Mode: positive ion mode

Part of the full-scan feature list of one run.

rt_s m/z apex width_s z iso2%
769 153.956 1.1e1 3 - -
770 140.957 1.8e1 11 - -
770 100.013 1.3e1 16 - -
771 186.980 2.9e1 5 - -
771 145.954 1.7e1 5 - -
772 182.965 3.7e1 14 - -
772 112.516 2.5e1 41 - -
772 142.992 1.7e1 3 - -
773 301.146 1.0e1 6 - -
773 338.279 2.9e1 9 1 -
774 243.885 2.1e1 5 - -
774 562.194 1.0e1 4 - -
775 491.267 2.0e1 5 - -
775 125.968 1.6e1 3 - -
775 473.170 9.1e0 3 - -
775 531.278 4.1e1 5 - -
775 284.913 1.3e1 4 - -
775 385.294 1.0e1 6 - -
776 509.284 3.2e1 7 - -
777 491.275 1.5e1 5 - -
777 145.956 1.5e1 5 - -
778 115.965 3.4e1 38 - -
778 140.998 3.3e1 42 - -
778 567.210 1.0e1 5 - -
779 140.995 3.0e1 4 - -
779 491.282 1.1e1 4 - -
780 158.968 2.8e1 6 - -
780 284.915 1.2e1 4 - -
781 112.960 1.1e1 6 - -
782 117.958 1.2e1 5 - -
782 130.968 9.1e0 10 - -
782 141.960 3.8e1 16 - -
783 125.971 1.2e1 4 - -
783 138.983 1.0e1 3 - -
784 182.972 3.6e1 5 - -
784 158.962 3.0e1 2 - -
784 100.010 1.4e1 8 - -
784 100.957 9.8e0 4 - -
785 186.975 3.4e1 4 - -
785 154.974 2.4e1 6 - -
786 245.883 1.2e1 7 - -
786 178.988 1.1e1 9 - -
787 158.965 3.0e1 3 - -
787 145.958 1.9e1 10 - -
787 142.994 1.7e1 3 - -
788 101.074 1.8e1 6 - -
789 353.268 1.5e1 4 - -
789 125.968 1.0e1 9 - -
789 256.912 9.1e0 8 - -
789 112.518 3.4e1 14 - -
789 165.986 2.3e1 7 - -
789 313.906 9.1e0 7 - -
790 182.968 3.9e1 33 - -
790 158.961 2.3e1 3 - -
791 101.009 9.8e0 4 - -
792 337.278 2.8e1 4 - -
792 117.959 1.5e1 6 - -
794 419.279 1.7e1 3 - -
794 137.966 1.6e1 31 - -
795 113.964 2.7e1 18 - -
795 165.989 2.0e1 5 - -
795 186.151 8.1e0 3 - -
795 417.243 2.4e1 12 - -
795 435.252 1.4e1 5 - -
795 101.073 1.3e1 8 - -
796 140.956 1.8e1 4 - -
796 282.914 9.1e0 6 - -
796 284.912 2.1e1 5 - -
797 158.963 3.0e1 19 - -
797 114.015 1.2e1 9 - -
797 128.955 1.1e1 10 - -
799 245.881 1.7e1 4 - -
799 144.983 1.3e1 12 - -
799 112.956 9.8e0 4 - -
800 165.986 2.3e1 4 - -
800 457.229 1.8e1 9 - -
800 117.963 1.3e1 12 - -
800 263.237 1.3e1 6 - -
801 158.967 2.7e1 5 - -
802 213.892 9.1e0 4 - -
802 144.988 9.1e0 4 - -
802 186.978 3.9e1 7 - -
802 113.964 2.5e1 7 - -
802 435.252 1.7e1 3 - -
804 245.885 1.7e1 5 - -
804 101.507 1.1e1 12 - -
804 282.916 1.0e1 2 - -
804 112.516 2.9e1 8 - -
805 301.143 8.9e0 3 - -
805 141.960 3.0e1 6 - -
806 313.905 8.3e0 5 - -
806 154.975 2.0e1 5 - -
806 130.964 8.1e0 5 - -
807 335.264 1.3e1 5 - -
807 141.984 4.1e1 14 - -
807 140.996 3.8e1 20 - -
807 113.967 2.0e1 5 - -
807 144.989 1.2e1 3 - -
809 417.237 1.5e1 7 - -
809 100.011 1.5e1 9 - -
